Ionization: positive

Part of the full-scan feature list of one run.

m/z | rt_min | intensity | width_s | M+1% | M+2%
720.600 | 0.79 | 1.6e2 | 2 | - | -
418.948 | 0.80 | 4.7e2 | 2 | - | -
586.869 | 0.80 | 1.6e2 | 2 | - | -
251.025 | 0.81 | 1.9e3 | 3 | - | -
112.895 | 0.81 | 4.1e2 | 2 | - | -
253.028 | 0.81 | 3.6e2 | 2 | - | -
114.893 | 0.81 | 2.0e2 | 2 | - | -
213.071 | 0.82 | 1.2e3 | 2 | - | -
196.047 | 0.82 | 2.2e2 | 2 | - | -
176.120 | 0.83 | 4.8e2 | 2 | - | -
185.030 | 0.84 | 8.5e2 | 2 | - | -
222.985 | 0.84 | 5.9e2 | 3 | - | -
240.864 | 0.84 | 2.0e2 | 2 | - | -
139.914 | 0.84 | 1.8e2 | 2 | - | -
147.072 | 0.85 | 5.9e2 | 3 | - | -
258.107 | 0.85 | 2.0e2 | 3 | - | -
104.099 | 0.85 | 6.3e2 | 5 | - | -
148.058 | 0.86 | 3.8e2 | 4 | - | -
214.056 | 0.86 | 1.6e2 | 4 | - | -
219.023 | 0.87 | 2.6e2 | 4 | 9 | -
159.074 | 0.87 | 2.3e2 | 3 | - | -
455.107 | 0.90 | 9.6e2 | 3 | 21 | -
353.080 | 0.90 | 2.6e2 | 3 | - | -
323.070 | 0.91 | 2.1e2 | 3 | - | -
517.000 | 0.91 | 1.5e2 | 9 | - | -
458.180 | 0.92 | 6.4e2 | 2 | - | -
117.071 | 0.92 | 2.0e2 | 3 | - | -
382.075 | 0.93 | 7.3e2 | 4 | - | -
723.188 | 0.93 | 6.5e2 | 3 | 29 | -
383.076 | 0.93 | 5.5e2 | 4 | 17 | -
586.201 | 0.93 | 2.8e2 | 2 | - | -
448.160 | 0.93 | 2.5e2 | 3 | 21 | -
244.086 | 0.94 | 9.8e2 | 2 | - | -
543.124 | 0.94 | 9.8e2 | 3 | 22 | 14
325.106 | 0.94 | 5.2e2 | 3 | - | -
664.109 | 0.94 | 3.9e2 | 3 | 25 | -
783.212 | 0.94 | 2.7e2 | 3 | 40 | -
127.037 | 0.94 | 2.6e2 | 4 | - | -
482.098 | 0.94 | 2.4e2 | 3 | - | -
145.048 | 0.94 | 2.1e2 | 3 | - | -
163.059 | 0.94 | 1.9e2 | 3 | - | -
177.037 | 0.94 | 1.8e2 | 2 | - | -
261.033 | 0.94 | 1.7e2 | 3 | - | -
279.044 | 0.94 | 1.7e2 | 2 | - | -
739.151 | 0.94 | 1.6e2 | 3 | 40 | -
256.079 | 0.94 | 1.6e2 | 2 | - | -
360.146 | 0.94 | 1.5e2 | 4 | - | -
263.013 | 0.95 | 3.0e2 | 8 | - | -
104.105 | 0.96 | 2.5e2 | 8 | - | -
309.088 | 1.19 | 1.6e2 | 3 | - | -
177.037 | 1.23 | 1.7e2 | 4 | 11 | -
118.083 | 1.30 | 2.0e2 | 3 | - | -
130.083 | 1.31 | 2.8e2 | 2 | 11 | -
308.072 | 1.47 | 2.0e3 | 7 | - | -
179.045 | 1.47 | 4.2e2 | 8 | - | -
251.065 | 1.47 | 2.0e2 | 8 | - | -
309.090 | 1.48 | 6.0e2 | 8 | - | -
310.084 | 1.48 | 3.1e2 | 8 | 15 | -
482.100 | 1.52 | 2.3e2 | 7 | 24 | 13
332.127 | 1.83 | 7.4e2 | 3 | 20 | -
307.073 | 1.89 | 4.8e2 | 4 | 28 | -
484.109 | 1.89 | 1.8e2 | 3 | - | -
308.079 | 1.89 | 1.7e2 | 4 | - | -
613.150 | 1.89 | 2.7e2 | 4 | 34 | 21
182.079 | 1.89 | 1.8e2 | 4 | 15 | -
132.098 | 1.98 | 2.9e2 | 3 | - | -
121.062 | 2.01 | 2.4e2 | 4 | 9 | -
132.099 | 2.06 | 3.4e2 | 4 | 9 | -
113.963 | 2.13 | 1.5e2 | 27 | - | -
1493.197 | 2.22 | 2.1e2 | 3 | 62 | 57
667.142 | 2.23 | 2.9e3 | 4 | 28 | 21
294.094 | 2.23 | 2.9e3 | 5 | 17 | 8
132.038 | 2.23 | 1.9e3 | 4 | - | -
374.049 | 2.23 | 8.6e2 | 4 | 19 | 15
747.099 | 2.23 | 7.5e2 | 3 | 29 | 29
1040.192 | 2.23 | 6.4e2 | 4 | 46 | 36
960.235 | 2.23 | 3.2e2 | 4 | 48 | 35
132.326 | 2.23 | 3.0e2 | 4 | - | -
1413.243 | 2.23 | 2.8e2 | 4 | 62 | 56
134.044 | 2.23 | 2.7e2 | 5 | 8 | -
1120.149 | 2.23 | 2.6e2 | 4 | 36 | 43
132.378 | 2.23 | 1.8e2 | 3 | - | -
133.050 | 2.24 | 3.0e2 | 5 | - | -
1096.112 | 2.25 | 1.6e2 | 5 | 44 | 39
691.104 | 2.27 | 1.6e2 | 6 | 28 | 22
427.971 | 2.28 | 2.0e2 | 5 | 18 | 32
347.007 | 2.28 | 1.9e2 | 6 | - | -
348.014 | 2.28 | 1.6e2 | 9 | - | -
347.004 | 2.29 | 2.0e2 | 4 | - | -
538.117 | 2.31 | 5.0e2 | 3 | 25 | 13
146.059 | 2.37 | 1.9e2 | 3 | - | -
209.040 | 2.41 | 4.6e2 | 3 | - | -
180.061 | 2.41 | 3.0e2 | 3 | - | -
227.072 | 2.41 | 2.2e2 | 4 | - | -
164.067 | 2.43 | 3.0e2 | 4 | - | -
192.061 | 2.43 | 1.8e2 | 3 | - | -
735.120 | 2.54 | 2.0e2 | 3 | 29 | -
431.998 | 2.54 | 2.0e2 | 4 | 16 | -
310.071 | 2.55 | 8.8e2 | 4 | 17 | 15
328.082 | 2.55 | 5.4e2 | 3 | 16 | 14
166.033 | 2.55 | 4.3e2 | 4 | - | -
118.029 | 2.55 | 3.7e2 | 3 | - | -
461.958 | 2.55 | 3.3e2 | 4 | 22 | -
522.107 | 2.55 | 3.2e2 | 3 | - | -
148.022 | 2.55 | 2.8e2 | 3 | 10 | 13
380.994 | 2.55 | 2.6e2 | 5 | 30 | -
460.954 | 2.55 | 1.8e2 | 3 | - | -
166.080 | 2.57 | 6.0e2 | 2 | - | -
120.077 | 2.57 | 4.8e2 | 2 | - | -
369.993 | 2.65 | 2.7e2 | 3 | - | -
384.108 | 2.65 | 2.0e2 | 3 | - | -
370.997 | 2.65 | 1.6e2 | 3 | - | -
155.031 | 2.66 | 1.8e2 | 3 | - | -
371.002 | 2.66 | 1.8e2 | 4 | - | -
220.115 | 2.71 | 1.5e2 | 3 | - | -
125.021 | 2.75 | 2.0e2 | 3 | - | -
534.017 | 2.82 | 3.0e2 | 3 | - | -
400.137 | 2.83 | 8.9e2 | 2 | 19 | -
238.088 | 2.83 | 8.1e2 | 3 | 16 | -
188.106 | 2.83 | 4.2e2 | 4 | 15 | 6
192.137 | 2.90 | 5.2e2 | 3 | - | -
146.061 | 2.93 | 3.0e2 | 3 | - | -
158.959 | 3.05 | 1.8e2 | 48 | 12 | -
395.011 | 3.09 | 1.7e2 | 3 | 26 | -
342.099 | 3.09 | 1.6e2 | 4 | - | -
191.030 | 3.23 | 3.3e2 | 3 | - | -
188.065 | 3.24 | 3.8e2 | 3 | 17 | -
205.094 | 3.24 | 1.6e2 | 2 | - | -
270.092 | 3.30 | 1.6e2 | 7 | - | -
548.031 | 3.34 | 3.6e2 | 3 | - | -
467.066 | 3.34 | 3.0e2 | 3 | 27 | -
1040.132 | 3.34 | 2.7e2 | 3 | - | -
1042.137 | 3.34 | 1.7e2 | 2 | - | -
1011.182 | 3.34 | 1.5e2 | 3 | - | -
414.146 | 3.35 | 3.0e3 | 4 | - | -
252.095 | 3.35 | 2.2e3 | 2 | - | -
907.263 | 3.35 | 1.7e3 | 2 | 41 | 34
415.160 | 3.35 | 8.8e2 | 3 | - | -
253.109 | 3.35 | 6.2e2 | 3 | - | -
416.155 | 3.35 | 5.7e2 | 3 | - | -
381.134 | 3.35 | 5.4e2 | 3 | 19 | -
987.220 | 3.35 | 5.0e2 | 3 | 45 | 36
254.103 | 3.35 | 4.4e2 | 3 | - | -
184.113 | 3.35 | 3.7e2 | 3 | - | -
494.111 | 3.35 | 3.2e2 | 3 | 21 | 19
185.120 | 3.35 | 1.6e2 | 3 | - | -
862.213 | 3.36 | 1.0e3 | 2 | 38 | 26
202.117 | 3.36 | 9.4e2 | 2 | - | -
207.054 | 3.36 | 7.6e2 | 4 | - | -
203.127 | 3.36 | 2.1e2 | 3 | - | -
369.105 | 3.37 | 5.3e2 | 3 | 21 | 9
130.062 | 3.37 | 2.9e2 | 4 | - | -
817.167 | 3.37 | 1.5e2 | 3 | 31 | -
502.983 | 3.37 | 1.8e2 | 4 | 20 | 35
422.019 | 3.37 | 1.5e2 | 3 | 31 | 13
432.143 | 3.39 | 1.8e2 | 14 | - | -
270.094 | 3.40 | 1.5e2 | 9 | 22 | -
207.059 | 3.43 | 3.3e2 | 3 | 15 | -
225.071 | 3.43 | 1.6e2 | 3 | 14 | -
249.082 | 3.50 | 1.8e2 | 3 | 22 | -
279.128 | 3.57 | 2.6e2 | 3 | - | -
369.111 | 3.69 | 2.5e2 | 3 | 21 | -
773.206 | 3.73 | 2.8e2 | 2 | 40 | -
741.218 | 3.74 | 3.4e3 | 3 | 35 | 10
595.159 | 3.74 | 9.2e2 | 3 | 30 | 9
433.107 | 3.74 | 5.9e2 | 3 | - | -
194.065 | 3.75 | 1.7e2 | 3 | - | -
364.119 | 3.75 | 1.7e2 | 2 | - | -
182.061 | 3.76 | 1.5e2 | 3 | 11 | -
398.177 | 3.81 | 2.4e2 | 4 | - | -
225.067 | 3.83 | 1.7e3 | 2 | - | -
664.102 | 3.83 | 5.7e2 | 3 | - | -
607.134 | 3.83 | 4.9e2 | 3 | 56 | -
635.145 | 3.83 | 4.6e2 | 3 | 32 | -
665.106 | 3.83 | 4.3e2 | 3 | 29 | 22
790.268 | 3.83 | 4.3e2 | 3 | - | -
404.147 | 3.83 | 3.9e2 | 4 | - | -
387.122 | 3.83 | 3.8e2 | 3 | - | -
795.224 | 3.83 | 3.4e2 | 3 | 37 | -
800.197 | 3.83 | 3.0e2 | 3 | 67 | -
549.174 | 3.83 | 2.5e2 | 2 | 28 | -
325.107 | 3.83 | 1.9e2 | 2 | - | -
773.243 | 3.83 | 1.8e2 | 2 | - | -
208.069 | 3.84 | 4.9e2 | 4 | - | -
827.160 | 3.84 | 3.8e2 | 3 | 40 | 21
440.033 | 3.84 | 3.3e2 | 4 | - | -
226.077 | 3.84 | 3.1e2 | 3 | - | -
826.153 | 3.84 | 3.0e2 | 4 | - | -
386.114 | 3.84 | 2.9e2 | 4 | - | -
441.042 | 3.84 | 2.8e2 | 4 | - | -
425.079 | 3.84 | 1.9e2 | 3 | 22 | -
224.066 | 3.84 | 1.9e2 | 5 | - | -
175.036 | 3.84 | 1.9e2 | 3 | - | -
207.477 | 3.84 | 1.9e2 | 3 | - | -
409.103 | 3.84 | 1.6e2 | 3 | - | -
411.079 | 3.85 | 1.8e2 | 4 | - | -
919.113 | 3.86 | 3.0e2 | 2 | 28 | 40
399.112 | 3.88 | 1.3e3 | 3 | 26 | 9
237.063 | 3.88 | 9.7e2 | 4 | 20 | 9
160.072 | 3.88 | 6.3e2 | 3 | 13 | -
